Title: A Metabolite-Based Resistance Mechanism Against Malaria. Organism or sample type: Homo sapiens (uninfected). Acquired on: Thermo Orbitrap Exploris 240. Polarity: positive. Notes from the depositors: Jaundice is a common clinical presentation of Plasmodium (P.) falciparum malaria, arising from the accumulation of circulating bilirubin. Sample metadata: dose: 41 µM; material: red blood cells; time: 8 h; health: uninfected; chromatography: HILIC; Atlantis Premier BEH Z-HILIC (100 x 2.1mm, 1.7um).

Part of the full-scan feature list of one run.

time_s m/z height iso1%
156 377.1636 4.6e4 -
157 137.0488 4.2e5 -
157 212.0485 7.0e4 -
157 290.1957 7.0e4 -
157 239.9684 4.7e4 -
157 184.1441 4.6e4 -
158 195.1223 4.1e5 -
158 194.1172 1.9e5 -
158 274.0810 1.1e5 -
158 465.0417 7.6e4 -
158 376.0065 6.4e4 -
158 750.2183 5.1e4 51
158 365.1272 4.9e4 -
159 160.0308 2.5e5 -
159 231.0836 1.5e5 -
159 287.0998 8.0e4 -
159 280.9949 5.4e4 -
159 466.0392 5.4e4 -
159 198.1598 4.7e4 -
159 322.2593 4.4e4 -
159 377.0042 4.4e4 -
159 265.1179 2.0e5 14
159 247.0574 8.5e4 -
159 175.9984 6.5e4 -
159 210.1346 5.3e4 -
159 221.0514 4.7e4 -
159 303.0737 4.4e4 -
160 83.0602 3.3e5 -
160 76.0391 3.1e5 -
160 251.1387 3.0e5 14
160 86.0962 1.0e5 -
160 375.0089 8.6e4 -
160 118.0609 6.8e4 -
160 254.1595 5.8e4 -
160 279.9971 5.1e4 -
161 118.0860 2.4e5 -
161 137.0506 1.9e5 -
161 139.0498 1.6e5 -
161 137.0514 9.9e4 -
161 195.0986 9.8e4 -
161 209.1016 9.8e4 -
161 302.1957 8.9e4 -
161 466.3016 7.1e4 -
161 160.0245 6.8e4 -
161 307.1219 5.4e4 -
161 187.1260 4.6e4 -
161 363.1480 4.5e4 -
162 137.0491 3.8e5 -
162 158.1537 1.9e5 -
162 137.0246 5.6e4 -
164 234.1504 7.1e4 -
165 160.1137 8.8e4 -
166 232.1348 7.7e4 -
167 337.1324 4.4e5 19
168 616.1425 4.2e4 -
170 226.1005 3.3e5 14
170 76.0392 3.0e5 -
170 111.0915 2.3e5 -
170 68.4644 2.2e5 -
170 192.1050 6.8e4 -
171 172.1329 2.5e5 -
171 616.2023 5.1e4 28
172 185.9831 2.2e5 -
173 194.1172 1.8e5 -
173 651.1445 1.4e5 48
173 375.3211 7.5e4 22
175 248.1412 1.1e5 -
175 81.0168 1.1e5 -
175 214.1183 9.2e4 -
175 220.1421 5.8e4 -
176 83.0602 2.4e5 -
176 163.1227 1.2e5 10
177 200.0849 4.9e5 10
178 247.1350 2.3e5 -
178 281.2947 4.4e4 -
179 167.0925 1.2e5 -
179 130.0642 4.2e4 -
180 76.0391 3.3e5 -
180 247.1325 1.4e5 -
180 246.1867 1.2e5 -
180 200.1642 5.1e4 -
181 130.1588 2.6e5 -
181 83.0602 2.5e5 -
181 247.1570 1.0e5 -
181 146.0598 5.2e4 -
183 245.1281 4.9e5 18
183 172.1329 2.3e5 -
183 85.0758 8.0e4 -
183 663.4523 5.6e4 -
183 60.0797 5.1e4 -
183 130.0642 5.0e4 -
184 305.1967 3.0e5 18
184 862.3116 1.6e5 58
184 212.1642 5.3e4 -
184 143.0720 5.1e4 -
185 247.1370 3.0e5 -
185 248.1411 2.9e5 18
185 493.2801 1.7e5 31
185 61.7863 8.1e4 -
185 170.0597 5.8e4 -
186 285.0994 2.1e5 16
186 194.1172 1.8e5 -
186 291.1810 1.1e5 14
186 291.1334 8.7e4 20
186 285.1204 7.9e4 -
187 269.1256 3.0e5 17
187 261.1228 7.8e4 -
188 201.1383 3.4e5 14
188 247.1503 2.3e5 -
188 218.1308 1.4e5 -
188 218.1267 7.1e4 -
188 301.0944 5.8e4 -
189 171.1489 3.3e5 -
189 276.1800 2.2e5 15
189 174.1486 9.3e4 -
189 706.2185 4.7e4 -
190 194.1172 1.7e5 -
191 218.1310 2.8e5 -
191 240.1016 9.4e4 -
191 360.2022 7.5e4 23
193 111.0915 2.4e5 12
193 115.0693 9.4e4 -
194 73.0759 4.8e4 -
196 218.1231 6.4e4 -
196 85.0277 5.1e4 -
196 85.0267 4.4e4 -
196 218.1443 5.1e5 8
196 190.1071 3.8e5 -
196 90.0547 1.4e5 -
197 194.1173 1.9e5 -
197 85.0283 7.9e4 -
197 218.1493 7.6e4 -
198 61.0476 1.6e5 -
199 83.0602 2.6e5 -
199 61.0840 9.3e4 -
200 76.0391 3.1e5 -
200 69.0446 7.1e4 -
200 159.0649 5.5e4 -
201 218.1328 3.6e5 -
201 218.1453 3.5e5 -
201 219.1356 1.9e5 -
202 195.1224 4.3e5 -
202 60.0806 3.7e5 -
202 111.0915 2.4e5 -
202 185.1282 8.9e4 -
202 318.1476 4.2e4 -
203 218.1470 3.1e5 -
203 76.0391 3.1e5 -
206 130.1589 2.4e5 -
208 195.1224 4.0e5 -
208 708.5102 7.6e4 57
212 224.1641 7.1e4 -
213 104.1032 2.0e5 -
213 194.1172 1.5e5 -
213 160.1329 5.3e4 -
214 147.1173 2.1e5 -
215 198.1057 6.5e4 -
215 279.1334 5.7e4 -
215 231.1700 4.3e4 -
219 105.1037 3.6e5 -
219 184.1077 5.0e4 -
220 83.0602 2.3e5 -
220 284.2063 1.1e5 -
220 207.2064 9.3e4 -
220 192.1205 4.7e4 -
220 276.1008 9.8e4 -
220 261.1304 7.4e4 -
221 105.1037 4.4e5 -
222 76.0391 3.4e5 -
222 61.0476 1.5e5 -
222 146.1173 4.6e4 -
223 243.1826 6.0e4 -
227 104.1115 2.0e5 -
227 104.1213 1.4e5 -
227 104.0927 1.2e5 -
227 104.1135 9.9e4 -
228 104.1139 8.4e4 -
228 60.0807 6.8e4 -
229 104.1353 5.2e4 -
229 277.1042 5.1e4 -
230 130.0972 6.6e4 -
232 194.1172 1.5e5 -
232 240.1802 5.9e4 -
233 186.1485 5.0e5 -
233 237.0463 1.2e5 -
233 184.1329 4.9e4 -
234 160.1329 4.2e5 -
235 214.1434 1.4e5 12
236 198.1485 8.5e4 -
238 105.1101 4.5e5 -
238 111.0914 2.3e5 -
239 292.0957 6.7e4 -
240 118.0860 2.4e5 -
240 194.1172 1.8e5 -
241 61.0476 1.5e5 -
241 160.1280 5.3e4 -
243 90.0548 1.4e5 -
244 364.3416 5.7e4 23
245 195.1224 4.2e5 -
245 130.1588 2.8e5 11
